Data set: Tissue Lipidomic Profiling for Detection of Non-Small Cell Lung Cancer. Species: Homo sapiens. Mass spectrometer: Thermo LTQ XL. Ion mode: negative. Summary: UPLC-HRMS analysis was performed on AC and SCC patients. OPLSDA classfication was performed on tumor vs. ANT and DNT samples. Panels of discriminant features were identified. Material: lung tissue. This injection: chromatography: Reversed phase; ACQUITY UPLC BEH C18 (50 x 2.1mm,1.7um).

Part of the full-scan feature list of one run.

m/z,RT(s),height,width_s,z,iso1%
144.055,175,3.8e4,43,-,-
1029.591,176,1.5e5,5,1,67
148.050,176,4.2e4,49,-,-
195.024,176,4.0e4,29,-,-
376.085,176,3.8e4,26,-,-
729.177,177,4.8e5,7,1,68
248.960,177,4.1e5,27,-,-
149.008,177,1.7e5,7,-,-
223.027,177,1.5e5,8,-,-
166.039,177,7.9e4,11,-,-
146.964,177,6.4e4,36,-,-
167.036,177,6.1e4,5,-,-
387.097,177,6.0e4,8,-,-
314.077,177,5.0e4,6,-,-
154.972,177,5.0e4,12,-,-
152.977,177,4.6e4,69,-,-
721.147,177,4.5e4,5,-,-
978.594,178,3.9e5,6,1,68
313.078,178,2.7e5,7,-,-
239.059,178,2.0e5,8,-,-
719.148,178,4.6e4,7,-,-
297.046,178,4.1e4,9,-,-
283.191,178,2.9e4,24,-,-
725.424,180,1.2e5,13,-,-
964.614,180,3.9e4,9,-,-
338.197,180,3.8e4,9,-,-
720.149,180,3.5e4,6,-,-
917.537,180,3.5e4,18,-,-
465.338,181,2.0e5,11,1,29
136.871,181,1.5e5,13,-,-
593.375,181,9.0e4,11,1,51
235.925,181,7.4e4,16,-,-
470.196,181,6.9e4,6,-,-
838.525,181,5.5e4,7,-,-
429.373,181,5.3e4,8,-,-
531.368,181,5.3e4,9,-,-
310.931,181,5.1e4,21,-,-
533.291,181,4.8e4,13,-,-
646.410,181,4.6e4,18,-,-
285.207,181,3.7e4,12,-,-
372.901,181,3.5e4,6,-,-
511.304,181,3.5e4,7,-,-
228.959,181,3.3e4,37,-,-
479.319,182,5.0e5,12,1,28
464.314,182,3.9e5,6,-,-
480.308,182,3.8e5,8,1,24
787.513,182,3.2e5,11,1,65
492.345,182,3.0e5,7,-,-
839.486,182,2.4e5,9,1,60
789.527,182,2.0e5,8,1,49
814.523,182,1.9e5,13,1,44
798.528,182,1.9e5,12,1,47
812.507,182,1.8e5,8,1,47
500.277,182,1.7e5,9,1,20
495.314,182,1.6e5,11,-,-
433.345,182,1.5e5,8,-,-
739.454,182,1.4e5,11,1,50
830.518,182,1.3e5,9,1,41
770.497,182,1.1e5,12,1,60
132.029,182,1.0e5,16,-,-
805.522,182,1.0e5,8,1,73
666.453,182,9.1e4,12,1,62
304.914,182,8.2e4,12,-,-
764.522,182,8.2e4,12,-,-
477.325,182,7.8e4,11,-,-
245.102,182,7.4e4,12,-,-
577.483,182,7.4e4,9,-,-
763.511,182,6.9e4,7,-,-
180.861,182,6.7e4,11,-,-
495.404,182,6.7e4,7,-,-
804.516,182,6.3e4,13,-,-
178.864,182,6.0e4,12,-,-
828.504,182,6.0e4,13,-,-
803.506,182,5.9e4,7,-,-
231.086,182,5.7e4,20,-,-
486.361,182,5.7e4,5,-,-
477.394,182,5.5e4,8,-,-
402.163,182,5.2e4,11,-,-
835.513,182,5.0e4,13,-,-
564.372,182,4.4e4,9,-,-
478.293,182,4.0e4,15,-,-
153.029,182,3.7e4,59,-,-
155.070,182,3.5e4,15,-,-
192.004,182,3.3e4,28,-,-
460.346,183,4.8e5,9,1,26
765.470,183,3.6e5,9,1,40
181.070,183,3.2e5,12,-,-
913.583,183,3.0e5,9,1,54
501.394,183,2.0e5,11,1,34
796.512,183,1.9e5,14,1,56
503.410,183,1.9e5,9,1,48
472.346,183,1.8e5,13,-,-
595.494,183,1.7e5,11,1,44
446.330,183,1.7e5,12,1,20
619.391,183,1.7e5,11,1,50
367.263,183,1.7e5,61,1,27
379.321,183,1.7e5,9,-,-
780.517,183,1.7e5,16,1,62
593.478,183,1.6e5,11,1,40
778.502,183,1.6e5,8,1,55
